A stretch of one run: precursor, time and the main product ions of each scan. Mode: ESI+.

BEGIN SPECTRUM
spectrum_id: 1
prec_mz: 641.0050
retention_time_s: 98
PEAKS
248.980 | 6; 331.031 | 4; 333.000 | 4; 333.949 | 4; 352.020 | 5; 445.963 | 4; 478.011 | 7; 525.100 | 5
540.014 | 10; 582.021 | 6; 602.019 | 100; 603.028 | 19; 620.973 | 4; 630.947 | 4; 637.904 | 5; 637.971 | 9
641.004 | 10
END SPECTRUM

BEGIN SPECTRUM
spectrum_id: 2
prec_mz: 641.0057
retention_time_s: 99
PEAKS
301.024 | 3; 306.932 | 4; 317.140 | 3; 331.954 | 4; 353.049 | 3; 457.192 | 3; 517.973 | 3; 518.661 | 3
540.011 | 7; 575.068 | 3; 582.019 | 9; 602.018 | 100; 603.025 | 21; 604.012 | 4; 641.009 | 13
END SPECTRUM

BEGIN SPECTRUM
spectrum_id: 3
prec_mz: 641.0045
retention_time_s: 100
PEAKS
266.871 | 5; 278.146 | 4; 287.109 | 7; 292.114 | 4; 312.999 | 3; 315.081 | 4; 349.007 | 4; 426.230 | 6
428.193 | 3; 455.977 | 3; 502.664 | 6; 518.004 | 8; 552.296 | 4; 562.003 | 4; 582.027 | 9; 602.021 | 100
603.031 | 16; 604.015 | 8; 621.963 | 5; 626.830 | 4; 631.497 | 4
END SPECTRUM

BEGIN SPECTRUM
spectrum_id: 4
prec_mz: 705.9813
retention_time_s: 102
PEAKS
129.101 | 6; 310.200 | 6; 317.110 | 6; 327.064 | 5; 339.831 | 5; 398.987 | 6; 460.014 | 6; 540.010 | 11
581.945 | 7; 602.014 | 31; 603.027 | 10; 622.036 | 11; 644.008 | 100; 645.000 | 11; 646.010 | 7; 657.998 | 7
665.966 | 8; 685.973 | 13; 703.125 | 6; 705.982 | 43
END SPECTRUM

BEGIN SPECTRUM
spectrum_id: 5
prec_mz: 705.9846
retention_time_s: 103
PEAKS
212.065 | 5; 292.969 | 5; 311.154 | 5; 337.111 | 5; 344.073 | 6; 415.967 | 5; 430.901 | 5; 467.541 | 5
602.023 | 63; 603.060 | 6; 622.030 | 11; 632.288 | 5; 637.987 | 7; 644.016 | 100; 645.014 | 20; 656.794 | 6
662.117 | 5; 665.903 | 5; 677.978 | 7; 685.970 | 12; 703.954 | 7; 705.986 | 80
END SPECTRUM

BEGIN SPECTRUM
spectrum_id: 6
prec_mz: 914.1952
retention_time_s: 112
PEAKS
223.100 | 5; 278.144 | 4; 288.093 | 3; 291.155 | 9; 292.133 | 6; 293.103 | 15; 293.173 | 100; 294.170 | 12
295.120 | 6; 295.190 | 6; 297.136 | 3; 327.062 | 4; 499.124 | 4; 560.144 | 3; 622.019 | 5; 630.041 | 3
643.947 | 5; 644.013 | 14; 645.021 | 8
END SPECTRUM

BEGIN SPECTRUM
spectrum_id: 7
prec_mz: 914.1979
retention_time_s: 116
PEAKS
102.021 | 5; 137.081 | 5; 151.014 | 6; 231.101 | 5; 291.154 | 11; 293.175 | 100; 294.172 | 13; 295.127 | 8
295.181 | 6; 331.215 | 6; 420.058 | 5; 452.926 | 6; 551.274 | 5; 622.047 | 11; 644.010 | 33; 657.065 | 5
799.030 | 6
END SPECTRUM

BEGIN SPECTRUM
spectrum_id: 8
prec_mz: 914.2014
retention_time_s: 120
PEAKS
177.137 | 6; 269.057 | 6; 278.059 | 7; 288.161 | 5; 291.041 | 6; 291.156 | 19; 292.159 | 9; 293.131 | 10
293.171 | 100; 294.171 | 19; 295.173 | 6; 296.120 | 7; 308.079 | 6; 602.026 | 6; 622.035 | 19; 625.194 | 6
630.215 | 6; 644.009 | 21; 713.963 | 7
END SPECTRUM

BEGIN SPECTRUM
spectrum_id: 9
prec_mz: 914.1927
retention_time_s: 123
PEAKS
136.075 | 5; 199.096 | 7; 291.160 | 16; 293.136 | 12; 293.171 | 100; 294.172 | 13; 295.183 | 17; 453.091 | 7
453.326 | 7; 477.943 | 6; 490.148 | 7; 510.531 | 7; 622.025 | 17; 644.008 | 46; 645.005 | 7; 705.994 | 7
END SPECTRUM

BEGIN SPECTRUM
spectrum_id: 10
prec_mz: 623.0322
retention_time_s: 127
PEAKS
287.947 | 4; 289.944 | 6; 290.928 | 4; 291.939 | 5; 329.959 | 4; 331.953 | 10; 333.952 | 4; 351.961 | 8
353.956 | 6; 373.961 | 4; 393.971 | 24; 395.966 | 4; 413.977 | 14; 415.971 | 15; 455.988 | 19; 457.985 | 7
475.994 | 26; 477.989 | 38; 478.987 | 4; 540.007 | 100; 541.010 | 13; 558.018 | 34; 559.022 | 4; 623.034 | 98
END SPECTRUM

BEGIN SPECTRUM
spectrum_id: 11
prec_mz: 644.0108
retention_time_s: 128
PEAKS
204.975 | 4; 207.937 | 5; 215.076 | 5; 220.050 | 6; 247.003 | 5; 253.006 | 5; 282.031 | 5; 285.057 | 5
309.953 | 5; 310.942 | 5; 317.127 | 5; 331.967 | 5; 335.070 | 6; 336.067 | 6; 366.130 | 6; 373.971 | 6
393.975 | 12; 455.979 | 7; 518.005 | 5; 521.999 | 6; 540.024 | 10; 541.999 | 7; 547.138 | 6; 582.016 | 17
595.999 | 6; 602.024 | 76; 603.013 | 19; 604.030 | 5; 619.970 | 5; 622.037 | 5; 629.032 | 5; 639.968 | 6
640.996 | 5; 644.010 | 100
END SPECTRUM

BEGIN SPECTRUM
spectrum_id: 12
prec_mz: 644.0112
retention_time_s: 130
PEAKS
187.056 | 5; 246.068 | 6; 255.120 | 5; 270.104 | 6; 289.919 | 5; 307.124 | 6; 326.738 | 8; 331.014 | 6
336.020 | 5; 365.014 | 6; 393.976 | 7; 412.133 | 8; 455.976 | 9; 456.012 | 8; 476.028 | 6; 485.057 | 5
518.003 | 8; 538.006 | 10; 562.008 | 9; 582.017 | 5; 599.950 | 5; 601.969 | 6; 602.027 | 99; 603.023 | 13
621.979 | 5; 622.017 | 8; 631.000 | 5; 639.992 | 6; 644.007 | 100
END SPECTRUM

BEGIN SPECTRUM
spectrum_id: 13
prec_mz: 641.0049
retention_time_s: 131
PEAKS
203.081 | 4; 252.078 | 5; 308.093 | 4; 320.969 | 4; 334.202 | 4; 389.115 | 3; 396.100 | 4; 496.842 | 4
518.005 | 6; 537.229 | 4; 540.009 | 6; 542.004 | 4; 545.132 | 4; 552.171 | 4; 562.023 | 7; 582.034 | 6
583.022 | 6; 599.008 | 4; 602.021 | 100; 603.024 | 11; 606.577 | 4; 617.971 | 4; 621.927 | 4; 622.020 | 4
637.189 | 6; 638.983 | 4; 641.010 | 19
END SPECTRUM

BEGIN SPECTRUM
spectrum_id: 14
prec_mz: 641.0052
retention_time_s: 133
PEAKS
173.125 | 4; 262.139 | 4; 334.354 | 5; 355.007 | 6; 363.086 | 5; 392.070 | 5; 423.108 | 4; 424.097 | 5
450.092 | 5; 456.005 | 7; 458.000 | 7; 461.124 | 4; 518.009 | 5; 519.007 | 11; 534.023 | 4; 536.642 | 5
540.001 | 13; 565.192 | 5; 582.002 | 6; 601.945 | 9; 602.024 | 100; 603.034 | 15; 604.007 | 5; 604.078 | 5
637.998 | 8
END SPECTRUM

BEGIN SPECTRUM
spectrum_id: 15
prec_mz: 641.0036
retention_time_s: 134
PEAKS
177.984 | 4; 220.092 | 5; 271.065 | 6; 373.106 | 5; 385.272 | 5; 412.867 | 6; 477.987 | 5; 540.012 | 15
583.030 | 7; 592.198 | 5; 597.970 | 5; 601.929 | 5; 602.024 | 100; 603.023 | 11; 604.027 | 5; 639.267 | 4
640.995 | 5
END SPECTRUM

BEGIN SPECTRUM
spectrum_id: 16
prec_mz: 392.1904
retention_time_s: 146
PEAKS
97.078 | 7; 113.053 | 5; 114.103 | 41; 117.069 | 8; 119.049 | 6; 120.082 | 28; 125.990 | 5; 132.086 | 5
142.067 | 6; 149.025 | 10; 159.069 | 11; 160.119 | 5; 162.087 | 5; 166.050 | 8; 182.078 | 6; 188.073 | 11
189.071 | 6; 191.092 | 5; 198.053 | 7; 199.052 | 6; 203.061 | 5; 204.057 | 10; 205.066 | 5; 206.082 | 12
214.063 | 5; 234.073 | 100; 235.080 | 8; 246.032 | 5; 247.112 | 5; 252.086 | 9; 284.138 | 5; 297.037 | 5
323.057 | 5; 333.142 | 30; 364.193 | 5; 392.190 | 58
END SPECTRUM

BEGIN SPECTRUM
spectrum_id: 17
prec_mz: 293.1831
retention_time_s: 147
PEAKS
100.115 | 10; 110.064 | 9; 111.120 | 7; 118.060 | 7; 123.118 | 8; 136.075 | 8; 143.094 | 10; 143.115 | 7
145.054 | 15; 162.079 | 16; 166.023 | 6; 166.058 | 10; 171.122 | 5; 172.016 | 6; 172.124 | 6; 173.132 | 6
174.065 | 6; 184.164 | 7; 199.173 | 7; 200.061 | 7; 202.107 | 100; 203.108 | 10; 218.087 | 6; 227.137 | 10
230.054 | 5; 232.181 | 6; 233.006 | 6; 233.134 | 6; 243.149 | 6; 245.153 | 13; 246.119 | 6; 246.154 | 8
247.030 | 6; 272.055 | 6; 291.132 | 8; 291.161 | 12
END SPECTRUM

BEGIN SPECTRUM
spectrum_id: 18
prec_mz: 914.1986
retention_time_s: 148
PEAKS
131.088 | 3; 225.071 | 2; 250.958 | 2; 261.023 | 2; 275.163 | 3; 291.151 | 11; 292.161 | 5; 293.172 | 100
294.177 | 28; 295.090 | 2; 295.185 | 14; 301.081 | 2; 310.070 | 2; 331.219 | 4; 354.231 | 2; 509.250 | 2
540.582 | 3; 551.111 | 2; 585.139 | 2; 599.653 | 2; 624.187 | 2; 644.006 | 15; 644.976 | 3; 645.020 | 3
658.217 | 2; 658.913 | 2; 693.103 | 2; 770.060 | 3
END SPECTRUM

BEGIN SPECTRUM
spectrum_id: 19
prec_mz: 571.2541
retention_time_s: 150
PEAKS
145.063 | 3; 146.067 | 3; 191.020 | 3; 197.078 | 3; 207.053 | 4; 220.073 | 3; 231.108 | 3; 233.128 | 3
267.165 | 3; 275.162 | 4; 279.090 | 6; 285.206 | 3; 289.133 | 5; 291.151 | 12; 293.130 | 7; 293.171 | 41
294.179 | 9; 295.113 | 5; 295.148 | 3; 296.153 | 5; 301.073 | 100; 302.078 | 20; 303.069 | 3; 304.071 | 4
310.185 | 4; 317.064 | 4; 317.087 | 4; 319.084 | 4; 338.207 | 4; 339.129 | 4; 357.132 | 3; 368.119 | 4
381.096 | 4; 402.046 | 3; 460.159 | 4; 479.158 | 4
END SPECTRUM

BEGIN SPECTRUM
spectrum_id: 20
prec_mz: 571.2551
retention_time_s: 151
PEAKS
109.055 | 3; 203.078 | 3; 211.116 | 2; 213.121 | 3; 214.116 | 2; 221.164 | 2; 229.114 | 3; 244.054 | 2
248.142 | 2; 252.059 | 2; 260.093 | 2; 291.156 | 9; 293.173 | 71; 294.175 | 9; 295.150 | 7; 301.073 | 100
302.078 | 15; 303.080 | 5; 304.146 | 2; 305.090 | 3; 311.176 | 3; 325.180 | 2; 357.005 | 2; 377.968 | 3
387.146 | 2; 421.197 | 2
END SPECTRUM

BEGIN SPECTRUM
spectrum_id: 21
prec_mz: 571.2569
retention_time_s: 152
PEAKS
291.161 | 4; 293.170 | 59; 294.170 | 12; 295.109 | 2; 295.151 | 3; 301.023 | 2; 301.071 | 100; 302.074 | 13
303.070 | 6
END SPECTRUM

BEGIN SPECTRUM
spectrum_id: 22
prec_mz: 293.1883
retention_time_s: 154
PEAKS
102.094 | 44; 107.085 | 2; 123.118 | 26; 124.123 | 3; 145.050 | 22; 146.051 | 3; 162.076 | 3; 193.138 | 3
202.108 | 100; 203.112 | 13; 204.113 | 2; 228.122 | 9; 291.151 | 3
END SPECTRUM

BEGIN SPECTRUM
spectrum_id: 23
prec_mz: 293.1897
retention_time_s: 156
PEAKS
102.094 | 34; 123.118 | 26; 128.106 | 3; 145.051 | 22; 162.075 | 2; 193.138 | 5; 202.108 | 100; 203.111 | 8
204.108 | 3; 228.127 | 6; 284.193 | 2; 291.158 | 3
END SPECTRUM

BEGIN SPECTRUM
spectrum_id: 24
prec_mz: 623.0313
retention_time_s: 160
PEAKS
269.937 | 4; 287.945 | 4; 289.943 | 6; 290.925 | 5; 291.939 | 4; 311.945 | 4; 331.951 | 10; 351.957 | 8
353.955 | 5; 373.962 | 5; 393.968 | 23; 395.962 | 4; 413.975 | 14; 415.972 | 15; 455.986 | 18; 457.981 | 6
475.993 | 24; 477.988 | 38; 478.986 | 4; 540.005 | 100; 541.006 | 11; 558.016 | 32; 559.023 | 5; 623.032 | 99
END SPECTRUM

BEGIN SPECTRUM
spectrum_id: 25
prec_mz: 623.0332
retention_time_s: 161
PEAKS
269.935 | 4; 287.945 | 4; 289.941 | 6; 290.928 | 4; 291.940 | 4; 329.956 | 4; 331.953 | 10; 333.949 | 4
351.957 | 10; 353.954 | 6; 373.960 | 4; 393.968 | 21; 395.965 | 4; 413.975 | 13; 415.969 | 12; 455.985 | 20
457.981 | 7; 475.990 | 20; 477.985 | 41; 478.984 | 4; 540.002 | 100; 541.003 | 11; 558.011 | 30; 559.019 | 4
623.027 | 97
END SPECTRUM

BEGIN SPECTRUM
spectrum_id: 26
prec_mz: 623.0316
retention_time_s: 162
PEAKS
269.936 | 6; 287.947 | 4; 289.943 | 7; 290.928 | 4; 291.939 | 4; 311.946 | 4; 331.954 | 13; 333.951 | 4
351.960 | 9; 353.955 | 5; 373.965 | 4; 393.970 | 24; 395.966 | 4; 413.976 | 17; 415.973 | 14; 455.988 | 22
457.983 | 6; 475.994 | 25; 477.989 | 39; 478.989 | 5; 540.007 | 100; 541.008 | 14; 558.017 | 34; 559.021 | 4
623.032 | 97
END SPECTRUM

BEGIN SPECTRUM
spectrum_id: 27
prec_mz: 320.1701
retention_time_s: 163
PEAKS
95.055 | 4; 99.059 | 3; 119.037 | 7; 125.095 | 3; 129.106 | 3; 135.078 | 3; 136.063 | 100; 137.047 | 3
137.065 | 4; 146.059 | 3; 151.036 | 3; 155.087 | 3; 159.040 | 3; 163.047 | 4; 165.016 | 4; 165.079 | 3
174.074 | 5; 175.089 | 3; 178.108 | 4; 189.130 | 3; 193.039 | 3; 193.131 | 4; 203.058 | 3; 213.087 | 3
219.107 | 5; 233.152 | 4; 239.149 | 3; 255.069 | 3; 258.132 | 11; 259.130 | 3; 276.142 | 9; 296.155 | 3
302.160 | 25; 303.164 | 3; 318.193 | 5; 320.170 | 18
END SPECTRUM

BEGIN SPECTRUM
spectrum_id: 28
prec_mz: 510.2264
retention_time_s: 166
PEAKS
111.058 | 4; 127.032 | 5; 138.057 | 4; 140.074 | 4; 145.047 | 7; 175.076 | 5; 176.115 | 5; 183.117 | 10
185.107 | 6; 186.108 | 4; 189.134 | 4; 202.130 | 5; 203.066 | 11; 217.122 | 5; 218.126 | 7; 220.045 | 4
221.081 | 21; 235.135 | 5; 243.094 | 4; 245.115 | 6; 246.122 | 4; 257.173 | 5; 263.102 | 4; 263.134 | 8
269.133 | 4; 281.136 | 4; 293.171 | 18; 294.176 | 5; 376.128 | 5; 377.148 | 5; 389.157 | 7; 390.151 | 6
407.161 | 24; 466.234 | 100; 467.251 | 13; 468.252 | 6
END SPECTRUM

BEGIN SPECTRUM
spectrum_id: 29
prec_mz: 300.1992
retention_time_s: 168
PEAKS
99.047 | 4; 102.093 | 12; 107.089 | 3; 115.040 | 4; 123.118 | 29; 132.102 | 4; 140.144 | 4; 143.095 | 11
144.068 | 3; 144.104 | 29; 145.052 | 19; 156.103 | 5; 157.137 | 5; 159.066 | 26; 160.067 | 5; 162.080 | 6
169.099 | 5; 176.094 | 6; 184.132 | 4; 184.171 | 7; 188.086 | 4; 200.152 | 4; 202.108 | 100; 203.108 | 7
216.123 | 89; 217.125 | 10; 218.125 | 6; 227.140 | 19; 228.132 | 4; 229.101 | 4; 242.137 | 8; 245.151 | 41
250.153 | 5; 298.159 | 4; 298.222 | 3; 298.346 | 4
END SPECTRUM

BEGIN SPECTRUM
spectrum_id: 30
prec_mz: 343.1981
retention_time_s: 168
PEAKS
102.093 | 7; 116.074 | 12; 122.114 | 2; 123.116 | 8; 131.083 | 3; 145.050 | 22; 160.081 | 3; 162.071 | 2
166.099 | 3; 173.065 | 2; 178.047 | 2; 187.140 | 2; 199.107 | 2; 199.181 | 18; 202.108 | 100; 203.108 | 11
207.074 | 2; 213.119 | 2; 215.134 | 3; 221.154 | 2; 227.137 | 3; 228.121 | 9; 239.070 | 4; 243.144 | 4
245.145 | 5; 249.148 | 2; 262.093 | 2; 277.165 | 2; 283.096 | 2; 284.180 | 6; 285.121 | 4; 324.211 | 6
325.173 | 3; 341.082 | 2; 341.148 | 8; 341.183 | 9
END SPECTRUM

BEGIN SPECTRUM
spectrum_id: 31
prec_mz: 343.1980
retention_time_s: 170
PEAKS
99.043 | 3; 108.085 | 4; 116.074 | 12; 121.108 | 3; 123.118 | 13; 145.050 | 33; 150.046 | 4; 159.120 | 4
161.137 | 3; 162.080 | 5; 173.020 | 4; 181.098 | 4; 187.102 | 3; 187.144 | 6; 197.117 | 3; 199.072 | 3
199.183 | 19; 201.096 | 3; 202.107 | 100; 203.110 | 15; 204.111 | 4; 205.037 | 4; 207.091 | 3; 209.132 | 3
210.149 | 4; 229.158 | 3; 236.085 | 4; 239.130 | 3; 254.167 | 3; 255.071 | 5; 283.063 | 4; 308.177 | 3
323.171 | 6; 324.220 | 7; 341.163 | 9; 341.270 | 4
END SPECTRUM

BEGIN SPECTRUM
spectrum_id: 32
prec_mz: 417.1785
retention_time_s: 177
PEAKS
110.076 | 7; 115.942 | 6; 123.121 | 8; 137.031 | 7; 138.055 | 8; 145.069 | 5; 145.103 | 6; 166.049 | 13
178.052 | 23; 185.100 | 5; 190.049 | 7; 199.104 | 9; 199.132 | 5; 202.109 | 6; 203.071 | 13; 213.117 | 5
216.120 | 13; 220.103 | 25; 221.085 | 15; 222.088 | 9; 234.115 | 100; 235.114 | 10; 236.171 | 5; 239.069 | 5
245.112 | 5; 248.109 | 6; 252.044 | 4; 258.086 | 89; 259.091 | 13; 260.102 | 6; 261.147 | 5; 291.070 | 4
304.083 | 6; 316.053 | 5; 327.107 | 4; 402.166 | 5
END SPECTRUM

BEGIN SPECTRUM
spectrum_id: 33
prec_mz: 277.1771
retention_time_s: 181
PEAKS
116.969 | 2; 120.071 | 3; 123.123 | 3; 130.100 | 3; 131.085 | 4; 144.044 | 15; 145.049 | 9; 146.036 | 3
151.044 | 2; 159.066 | 3; 171.110 | 3; 173.076 | 3; 173.095 | 2; 173.133 | 3; 177.048 | 2; 189.095 | 2
191.096 | 2; 192.093 | 4; 202.112 | 11; 203.094 | 5; 211.140 | 4; 213.089 | 3; 218.124 | 5; 219.101 | 3
229.054 | 3; 233.073 | 2; 233.128 | 3; 234.054 | 3; 235.097 | 3; 236.055 | 100; 237.042 | 5; 237.063 | 7
243.088 | 3; 258.167 | 6; 271.127 | 3; 277.178 | 20
END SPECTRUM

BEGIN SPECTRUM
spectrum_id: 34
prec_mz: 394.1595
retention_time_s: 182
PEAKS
110.031 | 4; 116.080 | 6; 120.086 | 5; 123.049 | 4; 133.076 | 4; 138.091 | 7; 144.051 | 4; 161.070 | 5
166.050 | 44; 166.092 | 7; 167.051 | 5; 172.029 | 4; 178.050 | 14; 179.088 | 5; 192.064 | 39; 193.060 | 6
199.111 | 4; 199.142 | 6; 203.105 | 5; 211.103 | 6; 218.044 | 100; 219.056 | 6; 221.099 | 4; 233.126 | 4
235.073 | 14; 237.065 | 4; 243.135 | 4; 245.124 | 5; 263.070 | 7; 273.151 | 5; 279.109 | 4; 301.134 | 5
307.084 | 4; 331.122 | 24; 377.161 | 5; 394.156 | 4
END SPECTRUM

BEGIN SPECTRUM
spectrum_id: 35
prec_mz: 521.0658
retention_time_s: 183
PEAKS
107.050 | 6; 113.061 | 6; 130.075 | 5; 131.087 | 5; 136.075 | 9; 139.060 | 5; 149.095 | 6; 155.091 | 5
177.052 | 6; 178.068 | 10; 189.093 | 8; 190.055 | 6; 205.021 | 9; 206.035 | 6; 213.128 | 7; 229.051 | 8
231.016 | 26; 270.074 | 11; 273.044 | 6; 279.096 | 8; 285.088 | 9; 289.126 | 5; 291.059 | 17; 307.052 | 5
313.073 | 16; 314.080 | 6; 327.059 | 7; 414.126 | 7; 427.126 | 5; 428.118 | 6; 429.126 | 38; 430.138 | 13
455.111 | 17; 502.692 | 5; 519.226 | 6; 521.069 | 100
END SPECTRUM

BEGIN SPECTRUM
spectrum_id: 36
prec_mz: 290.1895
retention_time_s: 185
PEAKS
95.088 | 4; 99.045 | 3; 102.092 | 24; 113.104 | 3; 119.087 | 3; 123.049 | 3; 123.118 | 13; 126.088 | 2
133.064 | 4; 133.105 | 3; 136.066 | 11; 139.150 | 3; 140.141 | 3; 143.092 | 4; 145.050 | 14; 147.055 | 3
162.075 | 3; 175.120 | 3; 184.140 | 2; 184.170 | 3; 189.120 | 3; 189.175 | 3; 193.122 | 2; 197.087 | 2
200.089 | 2; 202.107 | 100; 203.109 | 8; 219.094 | 3; 223.157 | 2; 228.123 | 8; 243.064 | 3; 243.139 | 3
245.151 | 9; 272.049 | 3; 284.184 | 4; 285.195 | 4
END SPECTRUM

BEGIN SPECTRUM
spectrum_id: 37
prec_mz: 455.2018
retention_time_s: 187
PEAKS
106.078 | 3; 116.074 | 3; 116.110 | 3; 119.027 | 4; 120.082 | 5; 130.064 | 3; 132.080 | 61; 132.114 | 3
133.081 | 8; 136.079 | 4; 150.099 | 2; 163.077 | 2; 167.119 | 3; 175.115 | 2; 178.050 | 2; 178.088 | 100
179.091 | 10; 183.123 | 2; 193.100 | 4; 196.040 | 2; 206.024 | 2; 228.139 | 3; 245.160 | 3; 250.110 | 5
263.118 | 2; 267.131 | 3; 270.065 | 2; 278.100 | 13; 291.169 | 7; 291.950 | 2; 296.114 | 95; 297.117 | 13
298.119 | 4; 306.153 | 2; 351.086 | 3; 453.200 | 5
END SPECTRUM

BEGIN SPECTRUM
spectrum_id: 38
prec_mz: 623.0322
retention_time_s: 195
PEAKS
269.937 | 4; 289.943 | 7; 290.927 | 5; 291.938 | 4; 309.951 | 4; 331.953 | 10; 351.959 | 9; 353.953 | 4
391.974 | 4; 393.970 | 21; 395.967 | 4; 413.976 | 12; 415.973 | 14; 455.986 | 22; 457.981 | 6; 475.993 | 23
477.989 | 40; 478.988 | 5; 540.006 | 100; 541.006 | 12; 558.015 | 33; 559.020 | 4; 623.032 | 96
END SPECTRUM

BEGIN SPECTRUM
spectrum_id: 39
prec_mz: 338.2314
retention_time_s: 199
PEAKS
100.113 | 100; 101.114 | 16; 114.094 | 8; 114.127 | 4; 116.071 | 3; 118.086 | 3; 120.082 | 34; 121.070 | 3
121.086 | 7; 130.099 | 5; 142.088 | 9; 143.083 | 4; 145.051 | 3; 147.116 | 5; 158.095 | 5; 161.100 | 3
171.116 | 3; 175.120 | 38; 176.120 | 4; 178.050 | 12; 185.104 | 21; 186.106 | 4; 192.065 | 3; 210.149 | 3
227.177 | 3; 231.136 | 3; 233.165 | 58; 234.113 | 20; 234.168 | 7; 235.117 | 5; 239.148 | 5; 257.164 | 3
261.158 | 14; 271.174 | 14; 275.177 | 3; 288.200 | 24
END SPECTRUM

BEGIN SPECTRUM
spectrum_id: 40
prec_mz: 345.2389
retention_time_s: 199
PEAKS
100.114 | 4; 114.129 | 100; 115.132 | 5; 120.082 | 22; 175.119 | 22; 176.120 | 2; 185.102 | 14; 186.105 | 2
233.165 | 31; 234.169 | 5; 239.154 | 3; 261.158 | 8; 271.177 | 5; 288.203 | 12
END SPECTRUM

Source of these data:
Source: Trachymyrmex septentrionalis fungus garden with fungus
Instrument: maXis
Study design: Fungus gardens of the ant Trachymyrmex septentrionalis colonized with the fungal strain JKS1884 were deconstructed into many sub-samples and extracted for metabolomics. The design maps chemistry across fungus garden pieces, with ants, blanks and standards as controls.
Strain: JKS1884
Method: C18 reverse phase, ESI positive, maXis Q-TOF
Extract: dichloromethane-methanol 2:1
Material: fungus garden
Study: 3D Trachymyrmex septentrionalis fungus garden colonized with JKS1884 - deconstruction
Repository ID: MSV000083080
